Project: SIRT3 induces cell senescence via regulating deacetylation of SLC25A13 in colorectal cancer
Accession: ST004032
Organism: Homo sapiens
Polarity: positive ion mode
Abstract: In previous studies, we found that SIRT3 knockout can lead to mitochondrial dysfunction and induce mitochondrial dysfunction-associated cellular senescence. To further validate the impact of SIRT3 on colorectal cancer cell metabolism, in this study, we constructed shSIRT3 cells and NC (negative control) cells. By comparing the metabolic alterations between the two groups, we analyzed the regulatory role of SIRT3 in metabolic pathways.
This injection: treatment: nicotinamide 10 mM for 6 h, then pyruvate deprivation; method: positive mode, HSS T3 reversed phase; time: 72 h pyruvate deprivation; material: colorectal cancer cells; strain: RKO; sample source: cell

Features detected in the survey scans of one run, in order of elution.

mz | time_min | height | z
306.1502 | 10.74 | 1.6e6 | 2
556.3363 | 10.74 | 6.7e5 | -
318.6557 | 10.74 | 5.7e5 | -
993.6721 | 10.74 | 5.6e5 | -
124.0829 | 10.74 | 5.1e5 | -
129.1269 | 10.74 | 3.9e5 | -
157.1225 | 10.74 | 3.6e5 | -
207.0940 | 10.76 | 8.6e5 | -
184.0723 | 10.76 | 6.5e5 | -
467.3310 | 10.76 | 6.1e5 | -
284.9596 | 10.76 | 5.9e5 | -
286.9566 | 10.76 | 5.8e5 | -
258.2050 | 10.76 | 5.5e5 | -
307.1477 | 10.76 | 5.4e5 | -
151.0746 | 10.76 | 5.3e5 | -
314.2753 | 10.76 | 3.3e5 | -
429.1884 | 10.77 | 2.8e6 | 1
133.0641 | 10.77 | 8.2e5 | -
188.1060 | 10.77 | 6.5e5 | -
933.6250 | 10.77 | 4.6e5 | -
318.1599 | 10.77 | 4.5e5 | -
304.6517 | 10.77 | 4.1e5 | -
991.6667 | 10.79 | 3.1e6 | 1
338.2588 | 10.79 | 1.6e6 | 1
214.2517 | 10.79 | 8.9e5 | -
496.2884 | 10.79 | 6.5e5 | -
1017.6803 | 10.79 | 4.2e5 | -
195.1370 | 10.79 | 3.5e5 | -
195.0642 | 10.80 | 2.0e6 | -
478.3268 | 10.80 | 7.3e5 | -
316.2830 | 10.80 | 3.9e5 | -
534.2930 | 10.82 | 2.4e6 | 1
104.1068 | 10.82 | 1.7e6 | -
523.2970 | 10.82 | 1.6e6 | 2
270.3140 | 10.82 | 1.2e6 | -
520.3236 | 10.82 | 7.4e5 | -
1013.6482 | 10.82 | 6.5e5 | 1
275.6314 | 10.82 | 3.7e5 | -
295.6468 | 10.82 | 3.3e5 | -
99.0134 | 10.82 | 3.2e5 | -
272.2933 | 10.85 | 7.9e5 | -
399.1262 | 10.85 | 4.1e5 | -
432.0959 | 10.85 | 4.1e5 | -
288.2516 | 10.86 | 5.0e5 | -
959.6400 | 10.86 | 3.9e5 | -
470.2854 | 10.88 | 2.5e6 | 1
447.1988 | 10.88 | 2.5e6 | 1
284.2932 | 10.88 | 1.6e6 | 1
297.1316 | 10.88 | 1.0e6 | -
469.1803 | 10.88 | 9.7e5 | -
337.2349 | 10.88 | 6.5e5 | -
112.5194 | 10.88 | 5.5e5 | -
114.0163 | 10.88 | 3.7e5 | -
83.0617 | 10.88 | 3.3e5 | -
316.3192 | 10.90 | 3.7e6 | 1
228.2674 | 10.90 | 1.0e6 | -
286.3087 | 10.90 | 7.4e5 | -
342.2984 | 10.90 | 6.4e5 | -
512.3320 | 10.91 | 5.2e6 | 1
156.9899 | 10.91 | 3.2e6 | -
431.0925 | 10.91 | 1.4e6 | -
306.2773 | 10.91 | 1.2e6 | -
440.2754 | 10.91 | 9.4e5 | -
372.3087 | 10.91 | 9.0e5 | -
260.1665 | 10.91 | 6.9e5 | -
534.3137 | 10.91 | 4.8e5 | -
271.1525 | 10.91 | 4.0e5 | -
369.5972 | 10.91 | 3.8e5 | -
140.0691 | 10.91 | 3.5e5 | -
228.2311 | 10.91 | 3.2e5 | -
326.2130 | 10.93 | 2.0e6 | 1
236.1399 | 10.93 | 1.6e6 | -
412.3034 | 10.93 | 1.2e6 | 2
507.3250 | 10.93 | 8.4e5 | -
441.3151 | 10.93 | 7.6e5 | -
98.0136 | 10.93 | 7.0e5 | -
547.3555 | 10.93 | 6.0e5 | -
238.1371 | 10.93 | 4.9e5 | -
534.3527 | 10.93 | 4.5e5 | -
186.0904 | 10.94 | 4.4e6 | 1
91.0543 | 10.94 | 2.6e6 | -
332.3142 | 10.94 | 7.8e5 | -
130.5211 | 10.96 | 1.3e6 | -
99.0137 | 10.96 | 9.0e5 | -
96.8409 | 10.96 | 7.1e5 | -
242.2828 | 10.96 | 5.8e5 | -
281.1319 | 10.96 | 5.6e5 | -
507.2843 | 10.96 | 5.2e5 | -
212.2361 | 10.96 | 5.2e5 | -
184.0754 | 10.96 | 4.9e5 | -
394.2397 | 10.96 | 4.4e5 | -
140.0698 | 10.96 | 3.6e5 | -
121.1008 | 10.96 | 3.2e5 | -
256.2984 | 10.97 | 4.3e6 | 1
440.3119 | 10.97 | 3.4e6 | -
424.2437 | 10.97 | 6.9e5 | -
437.1626 | 10.97 | 4.9e5 | -
88.0217 | 10.99 | 2.6e6 | -
345.0849 | 10.99 | 2.5e6 | 1
546.3524 | 10.99 | 2.0e6 | -
335.1041 | 10.99 | 8.8e5 | -
190.0489 | 10.99 | 7.3e5 | -
83.0857 | 10.99 | 6.2e5 | -
464.3456 | 10.99 | 4.4e5 | -
105.0698 | 10.99 | 4.1e5 | -
401.2812 | 10.99 | 4.0e5 | -
467.3188 | 10.99 | 3.5e5 | -
352.3050 | 11.00 | 5.1e6 | 1
109.0222 | 11.00 | 4.4e6 | -
223.0953 | 11.00 | 4.1e6 | 1
104.1069 | 11.00 | 3.7e6 | -
223.9872 | 11.00 | 3.4e6 | -
259.6186 | 11.00 | 3.0e6 | 2
266.1502 | 11.00 | 2.8e6 | -
196.0158 | 11.00 | 2.5e6 | -
205.0161 | 11.00 | 2.1e6 | -
152.9941 | 11.00 | 1.9e6 | -
138.9946 | 11.00 | 1.8e6 | -
169.9765 | 11.00 | 1.6e6 | -
130.5328 | 11.00 | 1.5e6 | -
221.1613 | 11.00 | 1.3e6 | -
165.9821 | 11.00 | 1.2e6 | -
354.3346 | 11.00 | 1.2e6 | 1
178.9898 | 11.00 | 1.1e6 | -
110.5183 | 11.00 | 1.1e6 | -
195.9925 | 11.00 | 1.1e6 | -
435.1648 | 11.00 | 1.0e6 | -
141.9579 | 11.00 | 9.3e5 | -
97.5144 | 11.00 | 9.2e5 | -
110.5200 | 11.00 | 8.9e5 | -
393.7380 | 11.00 | 8.2e5 | -
267.1240 | 11.00 | 7.7e5 | -
445.7327 | 11.00 | 7.6e5 | -
224.0105 | 11.00 | 6.6e5 | -
155.9899 | 11.00 | 6.5e5 | -
180.0372 | 11.00 | 6.4e5 | -
310.1605 | 11.00 | 6.2e5 | -
166.9899 | 11.00 | 6.2e5 | -
163.9897 | 11.00 | 5.7e5 | -
172.9556 | 11.00 | 5.6e5 | -
180.9889 | 11.00 | 5.4e5 | -
406.7455 | 11.00 | 5.2e5 | -
171.9921 | 11.00 | 5.1e5 | -
420.7614 | 11.00 | 5.0e5 | -
131.9737 | 11.00 | 4.8e5 | -
88.5092 | 11.00 | 4.8e5 | -
286.2725 | 11.00 | 4.7e5 | -
282.9089 | 11.00 | 4.3e5 | -
109.5238 | 11.00 | 3.7e5 | -
111.9681 | 11.00 | 3.6e5 | -
858.5191 | 11.00 | 3.2e5 | -
273.2521 | 11.02 | 3.5e6 | 1
486.2929 | 11.02 | 3.5e6 | 1
407.7536 | 11.02 | 1.5e6 | 2
280.1317 | 11.02 | 1.5e6 | 2
153.9926 | 11.02 | 8.9e5 | -
282.1295 | 11.02 | 5.6e5 | -
268.1868 | 11.02 | 5.3e5 | -
90.0085 | 11.02 | 5.0e5 | -
354.9301 | 11.02 | 4.9e5 | -
137.0703 | 11.02 | 4.9e5 | -
536.3043 | 11.02 | 3.5e5 | -
798.5346 | 11.02 | 3.5e5 | -
251.2518 | 11.02 | 3.4e5 | -
229.1920 | 11.02 | 3.2e5 | -
193.1578 | 11.03 | 2.5e6 | 1
211.1682 | 11.03 | 2.0e6 | -
95.0856 | 11.03 | 1.7e6 | -
175.1473 | 11.03 | 1.6e6 | -
398.3243 | 11.03 | 5.9e5 | -
229.1788 | 11.03 | 5.5e5 | -
226.0109 | 11.03 | 4.5e5 | -
245.1735 | 11.03 | 3.2e5 | -
109.5214 | 11.05 | 2.1e6 | -
209.0120 | 11.05 | 5.3e5 | -
526.3748 | 11.05 | 4.9e5 | -
701.2121 | 11.05 | 4.6e5 | -
115.0751 | 11.05 | 3.6e5 | -
133.1006 | 11.05 | 3.4e5 | -
144.1013 | 11.05 | 3.1e5 | -
382.2332 | 11.06 | 3.3e6 | 1
358.2755 | 11.06 | 5.2e5 | -
614.3627 | 11.06 | 3.3e5 | -
272.2205 | 11.08 | 2.1e6 | 1
294.2026 | 11.08 | 4.6e5 | -
625.5155 | 11.08 | 4.4e5 | -
219.1733 | 11.08 | 3.3e5 | -
374.3609 | 11.09 | 1.6e6 | -
254.2101 | 11.09 | 1.4e6 | -
426.2955 | 11.09 | 1.4e6 | -
366.2902 | 11.09 | 6.3e5 | -
279.0919 | 11.09 | 4.6e5 | -
424.2434 | 11.11 | 1.1e6 | -
288.1425 | 11.11 | 1.1e6 | -
522.3861 | 11.11 | 7.9e5 | -
529.3541 | 11.11 | 6.5e5 | 1
123.1164 | 11.11 | 6.5e5 | -
112.5194 | 11.11 | 6.2e5 | -
269.2097 | 11.11 | 4.3e5 | -
509.3699 | 11.11 | 4.3e5 | -
